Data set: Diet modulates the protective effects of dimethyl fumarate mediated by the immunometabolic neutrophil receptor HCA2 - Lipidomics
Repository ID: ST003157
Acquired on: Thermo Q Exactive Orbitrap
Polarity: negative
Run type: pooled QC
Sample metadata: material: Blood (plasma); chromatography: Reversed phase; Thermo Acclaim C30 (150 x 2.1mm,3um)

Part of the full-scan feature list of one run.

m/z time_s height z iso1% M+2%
469.783 25 3.8e4 - - -
469.783 66 3.3e4 - - -
483.798 66 3.3e4 - - -
1265.691 73 7.3e5 1 66 -
1221.666 73 5.5e5 1 44 -
1443.800 73 4.8e5 - - -
1709.852 73 3.2e5 - - -
1665.828 73 2.7e5 - - -
584.813 74 5.4e5 - - -
502.849 74 3.7e5 - - -
1652.902 74 3.5e5 - - -
526.854 74 3.4e5 - - -
1301.690 74 3.3e5 - - -
1578.780 74 2.5e5 - - -
540.870 74 1.1e5 - - -
395.096 77 4.7e5 - - -
544.878 77 1.3e5 - - -
321.043 80 3.6e5 - - -
333.007 82 2.1e5 - - -
367.105 85 9.1e5 - - -
351.021 85 8.5e5 - - -
398.101 85 7.7e5 - - -
393.255 85 5.1e5 - - -
400.098 85 5.1e5 - - -
277.073 85 4.7e5 - - -
428.111 85 4.2e5 - - -
366.985 85 3.9e5 - - -
281.139 85 3.6e5 - - -
412.116 85 2.8e5 - - -
368.984 85 1.8e5 - - -
496.273 87 4.2e5 - - -
273.073 87 4.1e5 - - -
348.998 87 3.3e5 - - -
352.996 87 1.6e5 - - -
439.246 90 7.2e5 1 26 -
283.155 90 5.3e5 - - -
449.275 90 4.6e5 - - -
279.127 90 3.6e5 - - -
665.087 90 2.8e5 - - -
359.189 90 2.5e5 - - -
403.270 90 1.4e5 - - -
649.120 90 1.4e5 - - -
347.003 93 5.0e5 - - -
331.191 93 3.4e5 - - -
453.286 93 3.0e5 - - -
556.325 93 2.4e5 - - -
401.254 93 1.5e5 - - -
725.022 93 8.4e4 - - -
300.005 96 6.9e5 1 9 -
315.041 96 5.8e5 - - -
497.167 96 3.4e5 1 29 -
681.058 96 1.4e5 - - -
507.332 96 1.1e5 - - -
580.325 96 9.8e4 - - -
341.999 98 5.9e5 - - -
405.264 98 3.3e5 - - -
365.023 98 3.1e5 - - -
309.040 98 1.6e5 - - -
419.078 98 1.5e5 - - -
367.020 98 1.3e5 - - -
709.054 98 1.0e5 - - -
295.155 98 5.6e4 - - -
431.220 101 2.5e5 1 22 38
501.322 101 2.2e5 1 32 -
438.213 101 2.0e5 - - -
309.170 101 1.2e5 - - -
395.243 103 5.2e5 1 23 -
293.176 103 2.5e5 1 24 -
491.337 103 1.9e5 - - -
311.222 103 1.7e5 1 24 -
761.354 103 1.4e5 - - -
544.304 103 5.2e4 - - -
306.174 103 5.1e4 - - -
396.961 103 3.8e4 - - -
323.186 103 3.4e4 - - -
313.238 104 2.6e5 - - -
257.176 104 1.4e5 - - -
263.165 104 1.2e5 - - -
740.992 104 7.1e4 - - -
718.002 104 7.1e4 - - -
449.327 104 5.8e4 - - -
351.217 104 5.3e4 - - -
459.210 104 4.4e4 - - -
420.218 106 2.8e5 - - -
267.114 106 1.7e5 1 21 -
421.221 106 1.3e5 - - -
552.255 106 5.9e4 - - -
341.196 106 5.8e4 - - -
590.162 106 5.7e4 - - -
471.311 106 5.5e4 - - -
269.175 106 5.0e4 - - -
604.325 106 5.0e4 - - -
493.189 106 4.7e4 - - -
353.010 106 3.8e4 - - -
424.247 108 4.9e5 1 22 -
349.238 108 1.4e5 1 21 -
281.175 108 1.1e5 - - -
391.285 108 1.0e5 - - -
348.233 108 8.3e4 - - -
634.152 108 7.9e4 - - -
693.135 108 5.9e4 - - -
434.972 108 5.1e4 - - -
495.186 108 4.5e4 - - -
396.215 109 8.4e4 - - -
528.294 109 7.9e4 - - -
314.242 109 5.7e4 - - -
584.357 109 4.6e4 - - -
387.275 109 4.1e4 - - -
282.179 109 3.8e4 - - -
425.017 109 3.6e4 - - -
775.485 109 3.6e4 - - -
445.295 111 3.7e4 - - -
749.448 111 3.4e4 - - -
710.979 112 8.6e4 - - -
485.327 112 6.4e4 - - -
702.031 112 5.2e4 - - -
478.198 112 4.5e4 - - -
724.014 112 4.3e4 - - -
343.062 114 8.3e4 - - -
685.288 114 4.2e4 - - -
578.310 114 3.9e4 - - -
283.191 116 2.6e5 1 19 -
277.181 116 1.5e5 1 17 -
295.191 116 1.2e5 1 28 -
403.065 116 8.3e4 - - -
375.254 116 7.1e4 1 40 -
510.284 116 6.1e4 - - -
303.921 116 5.4e4 - - -
539.787 116 4.1e4 - - -
534.283 116 3.9e4 - - -
687.318 116 3.6e4 - - -
457.333 118 9.1e4 1 36 -
377.161 118 4.6e4 - - -
333.135 118 4.4e4 - - -
305.031 118 3.8e4 - - -
297.153 120 5.1e5 1 17 5
350.125 120 6.3e4 - - -
323.106 120 4.6e4 - - -
617.274 120 3.5e4 - - -
785.138 120 3.5e4 - - -
377.270 122 3.2e5 1 35 -
485.069 126 2.6e5 1 23 14
309.207 126 8.0e4 - - -
387.034 126 4.5e4 - - -
580.326 126 4.5e4 - - -
521.046 126 4.3e4 - - -
297.207 126 4.0e4 - - -
387.156 127 5.7e4 - - -
389.270 127 4.8e4 - - -
610.315 129 1.3e5 1 53 -
285.207 129 8.3e4 1 24 -
593.274 129 5.5e4 - - -
526.294 131 4.8e5 1 30 -
326.188 131 1.4e5 - - -
550.294 131 7.7e4 1 41 -
301.217 131 4.7e4 - - -
586.315 132 8.8e5 1 35 -
309.174 132 5.4e5 1 17 -
315.254 132 2.5e5 1 24 -
483.312 132 1.1e5 1 30 -
569.273 132 7.0e4 - - -
643.289 134 1.7e5 1 33 -
501.301 134 7.5e4 - - -
498.263 134 6.6e4 - - -
311.222 137 3.0e5 - - -
536.300 137 1.4e5 - - -
580.286 138 2.5e5 - - -
687.276 138 1.8e5 - - -
1086.589 138 1.5e5 - - -
474.263 138 1.4e5 - - -
630.303 138 1.3e5 - - -
277.217 138 1.1e5 - - -
648.275 138 1.0e5 - - -
606.342 138 6.3e4 - - -
353.200 141 6.0e5 - - -
295.227 141 1.4e5 - - -
455.316 143 3.4e5 - - -
1079.632 143 1.5e5 - - -
339.199 143 1.1e5 - - -
1105.646 146 8.3e5 - - -
680.318 146 5.4e5 - - -
429.300 146 5.4e5 - - -
656.357 146 5.2e5 - - -
397.226 146 2.8e5 - - -
1179.663 149 6.5e5 - - -
641.463 151 4.4e5 - - -
466.293 157 6.5e5 - - -
554.301 162 8.8e5 - - -
492.309 168 5.4e5 - - -
315.041 168 3.1e5 - - -
344.997 168 2.4e5 - - -
676.305 174 5.1e5 - - -
1135.692 174 4.3e5 1 81 -
658.333 176 6.5e5 - - -
329.248 176 6.3e5 - - -
1177.664 176 3.9e5 1 65 -
1649.006 176 2.9e5 - - -
502.293 179 6.0e5 - - -
1171.635 183 7.8e5 - - -
540.385 185 7.5e5 - - -
975.638 185 5.3e5 - - -
1666.967 188 7.6e5 - - -
516.332 188 6.8e5 - - -
839.326 188 4.1e5 - - -
1162.723 197 5.1e5 - - -
1223.666 201 8.2e5 - - -
528.308 201 4.3e5 - - -
2102.270 203 2.6e5 1 138 -
524.335 206 6.4e5 1 21 -
1970.196 206 5.7e5 1 107 57
2014.221 206 5.1e5 1 96 54
2058.247 206 3.4e5 1 121 -
378.241 206 2.6e5 1 16 -
1113.710 206 2.4e5 - - -
300.004 206 1.1e5 - - -
1838.119 209 8.0e5 1 95 42
1882.144 209 7.3e5 1 99 54
1926.169 209 5.7e5 1 121 69
464.314 209 4.4e5 - - -
660.349 209 2.3e5 - - -
496.304 209 1.3e5 - - -
728.336 209 1.2e5 - - -
1794.095 212 7.8e5 1 107 49
691.398 212 3.5e5 - - -
701.427 212 3.2e5 1 49 -
745.453 212 2.7e5 1 50 -
344.997 212 1.4e5 - - -
642.377 212 8.3e4 - - -
1706.044 215 6.8e5 1 96 45
1750.069 215 6.8e5 1 100 -
1662.017 215 5.4e5 1 98 50
463.290 215 1.5e5 1 30 -
594.339 215 1.2e5 - - -
505.313 215 7.4e4 - - -
377.246 215 6.2e4 - - -
1265.982 215 3.7e4 - - -
1617.991 217 5.3e5 1 78 34
1573.965 217 3.3e5 1 87 43
622.333 217 3.1e5 1 25 -
413.306 217 1.9e5 - - -
690.321 217 1.3e5 - - -
598.373 217 8.6e4 - - -
380.257 217 4.0e4 - - -
544.317 217 4.0e4 - - -
490.329 217 3.9e4 - - -
602.162 220 6.8e5 1 40 -
1229.331 220 4.6e5 1 75 39
1529.940 220 2.4e5 1 76 40
494.289 220 2.1e5 1 31 -
1485.915 220 1.6e5 1 96 41
586.166 220 7.5e4 - - -
453.262 220 6.9e4 - - -
600.167 220 6.3e4 - - -
1290.391 220 5.6e4 - - -
636.145 220 4.7e4 - - -
580.362 223 6.0e5 1 33 -
682.150 223 2.6e5 1 45 -
269.248 223 2.3e5 - - -
438.299 223 2.1e5 - - -
466.294 223 2.0e5 - - -
750.137 223 1.7e5 - - -
674.184 223 1.7e5 1 49 -
658.172 223 1.3e5 - - -
1441.887 223 1.3e5 1 80 -
674.218 223 1.2e5 1 60 -
540.162 223 7.2e4 - - -
1227.336 223 6.9e4 1 39 -
624.144 223 5.9e4 - - -
740.109 223 5.5e4 - - -
378.153 223 4.9e4 - - -
557.108 226 5.3e5 - - -
485.069 226 5.1e5 - - -
696.452 226 3.6e5 - - -
667.308 226 3.6e5 - - -
520.341 226 3.5e5 - - -
462.299 226 3.0e5 - - -
735.296 226 1.8e5 - - -
271.228 226 1.2e5 - - -
524.299 226 1.1e5 - - -
339.199 226 1.1e5 - - -
568.177 226 9.4e4 1 36 -
676.163 226 7.9e4 - - -
585.158 226 6.4e4 - - -
680.056 229 5.9e5 - - -
678.079 229 3.7e5 - - -
424.285 229 3.0e5 - - -
682.056 229 2.7e5 - - -
489.278 229 2.1e5 - - -
533.332 229 2.0e5 - - -
489.307 229 2.0e5 1 40 -
390.268 229 1.7e5 - - -
311.168 229 1.1e5 - - -
694.430 231 2.6e5 - - -
535.400 231 2.5e5 - - -
558.356 231 2.2e5 1 33 -
618.377 231 2.2e5 1 41 -
295.264 231 1.7e5 - - -
405.189 231 1.2e5 - - -
634.409 231 1.2e5 - - -
323.259 231 7.6e4 - - -
297.243 231 7.4e4 - - -
1295.686 234 8.4e5 1 70 -
361.163 234 2.9e5 - - -
293.175 234 2.2e5 - - -
393.300 234 1.1e5 - - -
1821.053 237 3.3e5 - - -
1149.684 237 2.8e5 1 76 -
1217.670 237 2.2e5 - - -
1081.697 239 5.5e5 1 55 42
1605.058 239 3.9e5 1 125 53
1390.720 239 3.7e5 1 79 -
1137.525 239 3.1e5 - - -
568.002 239 3.0e5 - - -
1289.664 239 2.0e5 - - -
1768.042 239 1.9e5 - - -
2274.411 240 8.4e5 1 141 -
1135.752 240 7.6e5 1 51 -
558.332 240 7.4e5 1 33 31
1105.740 240 6.8e5 1 55 -
2797.761 240 3.9e5 1 248 -
522.319 240 3.9e5 - - -
585.351 240 3.5e5 - - -
2130.415 240 3.5e5 - - -
1629.099 240 3.4e5 - - -
2206.931 240 3.3e5 - - -
1176.696 240 2.6e5 - - -
1089.708 240 2.3e5 - - -
1673.047 240 2.2e5 1 110 -
1727.100 240 2.2e5 1 86 -
1173.729 240 2.1e5 1 99 -
568.712 240 2.0e5 - - -
568.325 243 8.0e5 - - -
1061.678 243 7.7e5 1 44 -
1641.103 243 5.1e5 1 111 -
2342.402 243 4.5e5 1 100 61
849.517 243 3.5e5 - - -
509.289 243 3.1e5 - - -
1203.739 243 3.0e5 1 46 -
309.279 243 3.0e5 - - -
1914.084 243 3.0e5 1 115 -
2197.402 243 2.7e5 - - -
1709.087 243 2.7e5 - - -
1031.704 243 2.7e5 - - -
1659.114 243 2.2e5 - - -
1241.714 243 1.8e5 - - -
1700.061 243 1.7e5 - - -
1108.716 243 1.7e5 - - -
1742.034 243 1.6e5 - - -
1259.635 243 1.5e5 - - -
1244.682 243 1.4e5 - - -
419.316 243 1.0e5 - - -
1819.048 245 5.2e5 1 103 -
1595.024 245 4.3e5 1 106 -
867.359 245 2.7e5 1 74 -
500.278 245 1.4e5 - - -
1071.660 247 6.5e5 1 67 -
548.297 247 6.4e5 1 34 -
1139.648 247 3.9e5 1 55 -
1363.675 247 3.8e5 - - -
705.340 247 3.8e5 1 18 -
537.416 247 3.3e5 - - -
1664.014 247 2.5e5 - - -
507.330 247 2.3e5 - - -
772.325 250 5.1e5 1 31 8
840.314 250 2.8e5 1 41 -
347.221 250 2.0e5 - - -
638.405 250 1.8e5 - - -
616.285 250 1.4e5 - - -
684.273 250 1.2e5 - - -
694.309 250 1.0e5 - - -
694.446 250 9.9e4 - - -
752.260 250 7.4e4 - - -
391.247 250 7.2e4 - - -
541.336 250 6.8e4 - - -
1093.306 250 6.1e4 - - -
889.342 250 5.6e4 - - -
977.293 250 5.5e4 - - -
825.110 252 5.6e5 1 54 30
908.302 252 2.1e5 - - -
1044.278 252 1.0e5 1 33 -
797.115 252 9.3e4 - - -
560.374 252 7.8e4 - - -
884.342 252 6.6e4 - - -
409.312 252 4.7e4 - - -
443.316 252 4.2e4 - - -
1088.304 252 4.1e4 - - -
1112.264 252 3.9e4 - - -
1205.668 252 3.9e4 - - -
834.297 252 3.7e4 - - -
661.459 252 3.6e4 - - -
799.114 252 3.6e4 - - -
398.235 254 5.7e5 1 29 -
441.204 254 4.7e5 1 28 -
988.315 254 7.3e4 1 67 78
815.081 254 4.1e4 - - -
655.162 255 1.5e5 1 60 46
754.077 255 1.5e5 1 72 -
752.101 255 5.9e4 1 73 -
645.133 255 5.2e4 1 47 67
746.049 255 4.3e4 - - -
